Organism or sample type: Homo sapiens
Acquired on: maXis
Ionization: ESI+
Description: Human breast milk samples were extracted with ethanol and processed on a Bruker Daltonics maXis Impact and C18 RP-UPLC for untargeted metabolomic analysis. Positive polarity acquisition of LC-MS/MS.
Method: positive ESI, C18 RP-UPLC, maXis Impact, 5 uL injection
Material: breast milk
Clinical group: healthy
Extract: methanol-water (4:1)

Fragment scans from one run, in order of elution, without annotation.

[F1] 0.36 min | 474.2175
peak_mz	RA
86.0966	26
91.0384	3
127.0400	5
132.1016	100
133.1048	13
134.0440	2
145.0490	8
163.0604	6

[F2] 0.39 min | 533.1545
peak_mz	RA
161.0313	4
182.0333	16
191.0375	43
200.0440	25
209.0470	4
227.0483	3
242.0521	4
261.0255	8
263.0594	24
272.0648	40
279.0381	9
281.0705	23
321.0492	17
323.0844	5
332.0865	6
344.0868	9
353.0922	43
354.0946	3
362.0951	100
363.0565	4
363.0960	5
381.0716	6

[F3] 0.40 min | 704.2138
peak_mz	RA
145.0491	6
163.0594	14
272.0640	3
281.0703	2
325.1127	5
353.0897	5
362.0964	32
363.1007	2
365.1050	100
366.1074	6

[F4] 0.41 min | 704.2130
peak_mz	RA
145.0497	5
163.0595	15
272.0657	4
325.1122	5
353.0913	6
362.0957	31
363.0986	2
365.1047	100
366.1079	6

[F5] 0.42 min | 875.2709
peak_mz	RA
353.0917	4
362.0961	100
363.0997	10
533.1526	11
533.6558	4

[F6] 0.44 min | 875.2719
peak_mz	RA
353.0907	4
362.0962	100
363.0984	7
364.0974	3
533.1537	12
533.6569	5

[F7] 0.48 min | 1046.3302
peak_mz	RA
163.0584	3
325.1123	6
343.1229	5
362.0966	100
363.0954	9
364.0924	3
365.1042	14
533.1536	42
533.6564	14
534.1570	9
534.6613	2

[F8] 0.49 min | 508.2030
peak_mz	RA
103.0567	3
107.0489	2
120.0806	100
121.0840	13
131.0486	6
149.0589	10
166.0865	59
167.0891	7
365.1050	9

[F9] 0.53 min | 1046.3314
peak_mz	RA
163.0610	8
272.0660	3
325.1120	11
343.1234	5
362.0958	100
363.0937	7
364.0975	3
365.1056	17
533.1545	44
533.6548	16
534.1546	5
534.6595	2

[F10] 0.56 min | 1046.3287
peak_mz	RA
163.0619	3
325.1099	7
343.1255	6
362.0964	100
363.1003	12
364.0955	3
365.1046	20
533.1525	45
533.6564	20
534.1526	7
534.6494	2
704.2120	3

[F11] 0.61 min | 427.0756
peak_mz	RA
140.9837	10
170.9957	11
177.0037	9
185.0094	9
189.0061	11
191.0379	10
194.9962	21
201.0056	17
203.0230	12
219.0183	18
220.0246	5
237.0290	11
261.0290	58
262.0315	8
271.8947	6
279.0405	100
279.2065	5
280.0399	6
362.1024	5
363.0878	7
365.1308	5
383.2156	6

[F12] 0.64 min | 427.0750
peak_mz	RA
110.9785	7
153.0060	7
155.0674	6
161.0145	6
170.9941	24
177.0066	14
181.0398	6
182.9938	10
185.0107	10
186.0136	9
189.0074	24
192.9987	6
200.0423	7
201.0049	27
203.0294	9
213.0123	7
219.0162	25
237.0344	12
261.0265	76
279.0357	100
302.0603	8
321.0518	6

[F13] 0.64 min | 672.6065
peak_mz	RA
191.0408	13
200.0450	9
209.0435	6
233.0279	5
251.0636	10
261.0315	5
263.0653	15
272.0641	23
281.0747	7
282.0815	6
316.8799	6
321.0455	9
332.0923	13
344.0837	8
353.0887	12
354.0978	11
362.0955	100
363.0931	11
381.0699	6
471.0011	5
483.1005	15
622.0226	11

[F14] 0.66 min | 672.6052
peak_mz	RA
91.0425	9
182.0356	15
191.0370	13
200.0410	17
242.0528	19
261.0244	9
263.0644	26
272.0654	46
279.0372	15
281.0708	28
293.0737	8
297.0542	11
321.0485	16
353.0930	58
354.1022	16
355.0874	9
362.0978	100
364.1180	8
365.1081	18
463.0064	9
503.0857	9
622.0294	16

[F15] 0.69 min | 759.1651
peak_mz	RA
204.0919	9
261.0267	11
279.0399	56
280.0461	16
321.0472	54
358.0054	7
365.1065	19
366.1122	14
381.0674	8
383.9951	7
394.0764	13
417.0472	38
418.0497	10
419.0509	18
435.0547	36
436.0590	15
437.0538	12
483.1004	100
484.1027	8
513.1045	10
603.1450	25
604.1530	9

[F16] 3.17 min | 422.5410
peak_mz	RA
116.9884	27
130.9997	100
149.0133	78
149.0534	29
152.9902	70
167.0234	72
176.0356	31
193.0462	28
204.9693	33
223.9546	29
224.9231	36
224.9524	38
229.9223	27
238.0449	41
255.9128	29
261.1053	29
267.9321	30
268.9847	29
290.9022	31
300.9587	42
332.9528	27
413.9921	31

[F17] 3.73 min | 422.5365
peak_mz	RA
120.9765	35
131.0043	100
133.0072	39
133.0708	37
134.9954	85
167.0229	66
168.0245	35
185.0373	48
190.9666	58
192.9527	44
237.0040	46
247.0806	95
281.9760	53
287.1004	44
288.8227	39
296.9558	40
300.9976	35
311.9815	39
316.0179	35
337.2094	64
349.1597	38
351.9500	68

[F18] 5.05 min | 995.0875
peak_mz	RA
120.0798	17
136.0735	15
183.1475	45
197.1274	18
198.1245	15
211.1461	45
217.1306	16
226.1161	100
227.1682	15
268.1663	16
280.1641	14
282.1848	15
323.1747	17
327.1651	13
340.1587	22
354.1746	20
396.2247	12
436.2497	17
448.2280	20
453.2505	11
566.3245	13
697.3660	11

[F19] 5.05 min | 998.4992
peak_mz	RA
120.0780	23
169.1340	15
183.1479	37
198.1194	15
211.1438	66
226.1191	100
227.1195	18
261.1196	17
268.1619	16
309.1509	15
323.1715	36
324.2267	15
327.1644	19
354.1743	20
410.2327	14
453.2440	19
566.3297	14
578.2962	21
598.3026	17
624.3649	16
716.3481	16
889.5466	14

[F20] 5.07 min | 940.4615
peak_mz	RA
181.0977	11
183.1491	24
197.1259	10
211.1432	16
226.1188	100
227.1226	15
233.1253	14
245.1297	22
261.1225	9
266.1187	10
309.1538	11
323.1701	10
327.1673	9
342.1908	11
354.1752	15
410.2398	10
453.2522	12
464.2289	10
511.2843	10
552.3212	17
553.3115	10
624.3712	22

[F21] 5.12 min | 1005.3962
peak_mz	RA
110.0692	20
136.0750	21
169.1333	30
183.1476	78
197.1262	17
198.1270	19
211.1413	43
226.1179	100
227.1187	36
245.1284	14
286.1442	15
323.1734	27
340.1853	17
436.2562	32
438.2241	14
515.7641	14
624.3678	19
697.3673	16
729.4124	16
776.4703	14
813.4368	14
890.0162	17

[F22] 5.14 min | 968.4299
peak_mz	RA
110.0727	18
183.1488	38
198.1274	21
211.1415	37
226.1180	100
226.1508	16
227.1202	24
233.1293	24
308.1903	15
318.1435	20
323.1719	27
340.1608	19
387.2001	15
408.2534	20
436.2580	24
465.2146	20
466.2447	16
511.2854	17
552.3224	16
578.3257	17
598.3008	17
624.3706	25

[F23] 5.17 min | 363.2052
peak_mz	RA
106.0389	5
136.0130	6
180.9221	6
183.0721	11
183.1249	8
193.0827	7
210.9313	4
219.0918	23
235.1237	5
237.1022	100
238.1102	11
253.0642	5
255.1128	7
258.1161	5
260.9859	7
270.9845	5
273.1348	5
279.0726	5
288.1142	5
300.1711	5
361.2219	5
363.2074	6

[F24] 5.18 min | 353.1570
peak_mz	RA
137.0276	5
168.9498	7
171.0514	4
188.0650	5
192.9224	4
250.9091	4
353.1577	100

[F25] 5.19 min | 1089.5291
peak_mz	RA
169.1311	25
183.1492	54
205.1121	25
211.1427	52
226.1177	100
227.1209	19
268.1268	42
280.1622	22
286.1403	24
309.1561	24
323.1696	47
354.1728	24
371.2228	32
399.2234	17
408.2576	19
415.2550	19
436.2509	37
437.2566	19
453.2454	31
470.2369	21
511.2852	24
1059.6099	18

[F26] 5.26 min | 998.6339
peak_mz	RA
136.0781	13
159.0932	16
169.1342	16
183.1508	27
184.1522	15
198.1255	20
211.1435	54
226.1158	100
268.1316	14
286.1477	13
323.1697	28
339.1971	16
354.1834	17
399.2181	14
436.2496	20
440.2471	13
448.2354	16
507.2251	21
508.2269	15
552.3123	13
598.2932	17
624.3687	25

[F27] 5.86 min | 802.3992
peak_mz	RA
152.0731	4
189.1626	2
220.0358	32
221.0397	4
250.0491	9
263.2337	3
268.0532	6
269.0519	2
286.0687	3
337.2722	100
338.2755	21
339.2816	3
368.1577	3
430.1146	7
437.1900	4
459.1120	2
466.1275	4
467.1394	2
556.3074	11
587.3240	3
766.3660	4
802.3961	6

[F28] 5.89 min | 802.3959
peak_mz	RA
95.0842	3
152.0667	3
188.0903	2
220.0391	18
221.0401	4
250.0478	3
263.2305	3
268.0574	4
337.2732	100
338.2776	15
339.2805	3
448.1182	2
466.1251	4
556.3055	9
557.3168	4
586.3158	2

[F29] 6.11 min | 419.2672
peak_mz	RA
211.1009	13
212.1034	3
229.1104	19
230.1136	2
247.1219	59
248.1246	5
265.1316	100
266.1359	10
283.1438	13

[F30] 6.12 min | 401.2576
peak_mz	RA
211.1004	13
212.1030	2
229.0791	2
229.1109	17
230.1139	3
231.1407	2
247.1210	72
247.1650	2
248.1238	9
249.1570	6
265.1317	100
266.1353	14
283.1439	6

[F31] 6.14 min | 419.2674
peak_mz	RA
211.1009	17
229.1105	23
247.1210	72
248.1281	4
265.1317	100
266.1348	12
283.1442	15
284.1438	3
401.2569	3
419.2637	3

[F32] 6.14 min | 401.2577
peak_mz	RA
93.0712	3
127.0410	2
147.0304	2
167.0204	3
195.1107	2
211.0996	13
213.0764	3
229.1087	27
247.0853	4
247.1223	88
248.1264	2
249.1562	11
251.1553	3
265.0546	2
265.1315	100
266.1317	5
267.1398	2
271.0233	4
283.1423	5
284.1437	2
291.1507	2
309.1790	3

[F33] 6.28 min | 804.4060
peak_mz	RA
110.0525	6
152.0710	14
188.0887	13
220.0349	12
247.0472	6
294.0796	8
306.0773	7
337.2662	7
339.2898	100
340.2924	17
538.9714	6
540.3080	22
541.3136	10
558.3187	69
559.3256	35
588.3401	7
589.3301	8
606.3297	6
614.1577	6
616.6945	8
644.0048	6
768.4007	7

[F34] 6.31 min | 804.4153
peak_mz	RA
152.0703	19
188.0962	6
220.0398	11
251.0461	6
294.0676	10
294.1160	6
339.2884	100
340.2927	12
350.1379	11
390.8871	7
471.1838	8
506.1859	7
540.3086	23
558.3173	73
559.3263	32
559.5222	8
560.3280	6
570.3246	7
588.3531	8
606.3372	11
768.3861	9
804.4145	6

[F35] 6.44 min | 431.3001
peak_mz	RA
95.0841	8
112.0280	27
131.0020	36
149.0107	30
167.0231	23
183.1751	9
185.0324	9
203.1120	44
212.1149	9
223.0483	100
239.1326	19
257.1441	25
257.2115	11
275.1527	86
276.1561	15
293.1614	30
294.1896	37
313.1657	8
331.1794	84
332.1833	10
349.1914	83
350.1907	9

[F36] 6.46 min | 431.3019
peak_mz	RA
95.0859	7
112.0276	24
131.0005	26
149.0115	47
167.0223	58
185.0329	10
203.1108	33
223.0490	100
224.0524	7
239.1313	22
257.1402	23
257.2095	18
258.2126	5
275.1523	76
276.1549	18
293.1624	38
294.1927	43
313.1678	11
331.1787	63
332.1795	9
349.1910	47
350.1922	11

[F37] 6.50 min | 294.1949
peak_mz	RA
109.0980	7
129.9945	6
130.9998	28
143.1086	8
149.0148	23
159.9598	7
163.0014	8
167.0207	33
169.0243	7
170.9885	7
180.1009	7
187.0632	7
223.0450	18
225.0627	7
239.1261	11
240.1397	8
245.0687	8
255.1261	11
257.1413	11
273.1366	9
275.1523	100
276.1597	13

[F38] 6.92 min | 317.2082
peak_mz	RA
97.0659	5
105.0330	5
148.8899	5
148.9601	7
149.0642	11
149.1293	6
163.0232	5
177.0746	5
184.9907	6
191.0027	5
211.1054	5
217.0757	5
239.1314	29
240.1323	7
257.1418	36
275.1539	100
276.1546	21
277.1567	11
285.0350	5
293.1645	62
315.1800	5
317.2078	11

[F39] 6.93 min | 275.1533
peak_mz	RA
79.0678	1
98.9845	2
110.9721	1
112.0734	1
112.9785	1
138.0340	1
146.9985	2
170.0564	2
191.1395	1
193.0733	1
213.1495	1
223.1575	1
231.0945	2
233.1218	1
236.1370	1
239.1311	26
240.1372	3
257.1408	20
258.1475	8
259.1355	1
259.8821	1
275.1525	100

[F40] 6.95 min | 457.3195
peak_mz	RA
239.1316	13
257.1424	19
258.1472	2
275.1524	100
276.1566	13
277.1849	5
293.1632	38
294.1678	6
311.1747	4

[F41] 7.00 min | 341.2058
peak_mz	RA
105.0728	6
116.9702	8
118.9612	9
120.9811	6
130.9963	7
159.0086	7
173.0084	6
174.9888	19
176.9809	8
177.0090	10
184.9829	6
189.0071	9
210.9308	7
239.1317	19
257.1414	33
275.1521	100
276.1547	12
281.9872	6
293.1664	27
295.1572	7
311.1381	7
341.2062	27

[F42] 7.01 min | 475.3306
peak_mz	RA
239.1326	10
257.1413	19
258.1489	6
275.1528	100
276.1563	7
293.1627	39
294.1657	8
311.1751	10
341.2029	3
457.3211	4
473.3461	2
475.3283	2

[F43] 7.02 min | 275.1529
peak_mz	RA
97.0273	1
102.9704	2
123.0143	2
125.0659	2
129.0192	1
137.0270	1
146.9949	2
148.0414	2
149.0134	2
161.0518	2
164.9927	2
165.0428	2
175.0668	2
219.0527	2
221.8831	2
239.1302	19
240.1341	9
256.2632	1
257.1433	31
257.1765	3
258.1404	4
275.1532	100

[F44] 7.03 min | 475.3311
peak_mz	RA
239.1295	15
257.1421	35
258.1443	8
275.1527	100
276.1566	18
286.0543	2
289.1721	2
293.1631	67
294.1644	10
295.1580	3
310.1376	2
311.1737	7
335.1871	4
439.3042	3

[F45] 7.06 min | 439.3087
peak_mz	RA
135.0226	2
173.0286	2
217.0412	3
239.1290	15
253.0739	2
257.1436	18
258.1456	2
267.7975	2
275.1516	100
276.1555	11
277.1535	4
291.1194	4
293.1620	37
294.1639	6
295.1612	2
311.1697	7
321.2116	2
354.2099	2

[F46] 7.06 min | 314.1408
peak_mz	RA
89.9398	5
107.0865	11
109.0983	4
111.0799	5
131.0042	6
147.1194	5
149.0551	8
155.1042	5
162.1076	5
172.0036	4
173.1305	5
195.1342	5
226.0563	6
239.1326	10
257.1396	29
258.1422	6
269.0867	10
271.0962	6
273.1121	7
275.1518	100
276.1532	10
293.1630	45

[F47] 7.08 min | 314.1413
peak_mz	RA
93.0720	6
100.9936	5
105.0339	9
109.0992	8
110.9960	6
119.0899	13
121.1285	6
149.0589	6
183.1413	8
239.1316	23
253.0878	7
257.1441	24
260.1750	5
262.2283	6
269.0807	6
271.0962	8
275.1521	100
276.1620	12
277.1866	5
291.1323	6
293.1630	43
294.1630	5

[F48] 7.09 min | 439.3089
peak_mz	RA
111.0847	7
140.0704	9
149.0060	8
166.9809	6
199.8503	7
201.1906	6
217.0027	7
239.1315	9
257.1440	15
258.1410	7
261.1016	7
275.1509	100
276.1527	6
277.1549	10
285.1779	11
293.1610	36
294.1617	7
311.1627	7
321.2069	9
325.0093	7
341.2021	8
389.8382	7

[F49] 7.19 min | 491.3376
peak_mz	RA
139.1068	4
154.9982	4
162.9869	4
170.9976	4
182.0282	6
189.0597	5
231.1018	5
265.1469	11
266.1448	4
273.1449	6
281.0826	4
282.1477	5
283.1577	65
284.1657	6
285.2424	4
301.1661	100
302.1699	15
303.1829	5
308.1670	4
319.1825	7
321.0502	5
334.9590	4

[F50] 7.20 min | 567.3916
peak_mz	RA
112.9896	2
263.1285	2
265.1457	7
267.1621	16
269.1639	3
283.1575	24
284.1588	6
285.1721	22
286.1783	5
301.1675	46
302.1711	5
303.1832	100
304.1854	11
305.1971	2
321.1949	15
322.1996	9
339.2083	4
341.1978	6
342.2049	3
345.2444	3
359.2148	5
567.3917	14

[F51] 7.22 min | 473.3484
peak_mz	RA
112.0277	28
131.0024	17
149.0118	17
150.0135	7
167.0221	39
185.0339	7
211.2067	8
217.1267	44
223.0481	87
226.1302	13
267.1608	13
285.1731	35
285.2430	18
286.1758	7
303.1837	100
304.1892	8
321.1942	19
322.2260	51
322.7267	24
359.2087	56
360.2092	12
377.2195	48

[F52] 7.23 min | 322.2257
peak_mz	RA
81.0727	4
85.0998	8
95.0859	13
100.9902	9
103.0187	4
112.0261	5
131.0007	25
149.0127	38
167.0223	30
211.2066	4
217.1259	5
223.0469	19
229.2121	4
267.1609	19
268.1591	5
271.1506	4
285.1732	39
285.2424	14
301.1685	4
303.1832	100
304.1858	21
307.1729	4

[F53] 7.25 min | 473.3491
peak_mz	RA
103.0216	9
112.0280	12
131.0020	13
149.0115	15
167.0219	32
217.1293	39
223.0500	68
224.0501	8
267.1613	30
285.1724	37
285.2436	13
303.1834	100
304.1886	18
321.1963	18
322.2246	58
322.7282	23
359.2101	40
360.2148	13
377.2227	46
378.2236	7
395.2434	5
473.3436	11

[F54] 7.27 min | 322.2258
peak_mz	RA
93.0725	6
94.0771	5
95.0898	5
131.0012	11
141.0000	5
149.0106	24
167.0215	23
201.0908	5
211.2028	4
217.1238	7
223.0434	7
267.1616	13
283.1645	4
285.1797	8
285.2394	17
286.1761	6
286.2439	5
301.1662	6
303.1844	100
304.1932	6
305.1853	9
307.1812	10

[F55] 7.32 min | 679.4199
peak_mz	RA
184.0739	8
267.1631	12
285.1704	23
286.1678	5
303.1832	100
304.1859	15
321.1964	14
322.1949	7
341.2000	33
359.1657	5
359.2091	34
360.2101	6
375.2475	24
376.2496	7
377.1772	6
377.2244	13
395.1819	4
413.1989	4
433.2377	5
551.3909	7
569.4063	11
570.4099	10

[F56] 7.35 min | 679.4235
peak_mz	RA
184.0677	12
267.1614	7
285.1745	13
285.2112	5
303.1841	100
304.1857	12
315.1617	14
321.1944	22
333.1712	11
339.2139	5
341.2025	12
342.2054	7
343.2314	7
359.2108	36
360.2141	8
375.1244	6
375.2692	6
377.2177	10
551.3939	10
569.4098	17
587.4097	7
622.0339	9

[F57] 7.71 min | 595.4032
peak_mz	RA
301.1995	4
317.1789	80
318.1815	15
319.1819	2
335.1893	100
336.1929	21
337.1951	3

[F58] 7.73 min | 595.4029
peak_mz	RA
301.1989	3
317.1794	80
318.1801	15
319.2104	2
335.1894	100
336.1909	15
337.1895	2
339.1693	2
353.1986	3

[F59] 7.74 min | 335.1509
peak_mz	RA
91.0554	20
130.9993	27
140.9834	37
149.0086	24
155.0036	24
156.9772	31
157.0141	35
169.0059	16
170.9920	31
174.9905	36
184.9896	26
189.0025	23
191.0010	28
203.0183	16
213.0347	21
255.0615	17
276.0877	19
297.1096	16
317.1771	100
318.1802	23
331.1349	26
333.1499	20

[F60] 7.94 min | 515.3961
peak_mz	RA
112.0286	10
130.9979	11
149.0102	17
167.0231	39
223.0497	89
224.0587	8
231.1430	45
233.1380	14
240.1469	11
295.1937	13
313.2073	21
313.2754	22
314.2766	9
331.2148	100
332.2274	7
349.2297	10
350.2574	55
350.7636	26
351.2656	14
387.2395	40
388.2492	12
405.2525	40

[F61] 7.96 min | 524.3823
peak_mz	RA
95.0859	13
158.9948	14
164.9833	31
166.9860	23
205.0286	12
208.9954	19
239.2378	29
241.0197	49
311.1610	13
313.2735	63
314.2772	19
329.1728	12
347.1865	31
387.1993	27
403.2167	33
404.2130	13
405.2151	100
407.2080	27
423.2242	26
429.2179	13
461.2436	14
479.2549	18

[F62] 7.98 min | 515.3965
peak_mz	RA
112.0266	26
130.9999	15
149.0119	18
167.0239	45
168.0283	6
185.0344	10
223.0488	79
231.1420	49
295.1928	20
313.2069	34
313.2727	19
314.2072	11
331.2162	100
332.2268	8
333.2161	9
350.2567	93
350.7572	9
369.2338	7
387.2425	55
388.2421	13
405.2508	31
406.2477	6

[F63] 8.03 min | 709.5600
peak_mz	RA
184.0743	5
343.1953	5
353.2661	100
354.2706	19
356.2845	2
361.1998	3
377.2642	5
379.2811	81
379.4486	3
380.2848	15
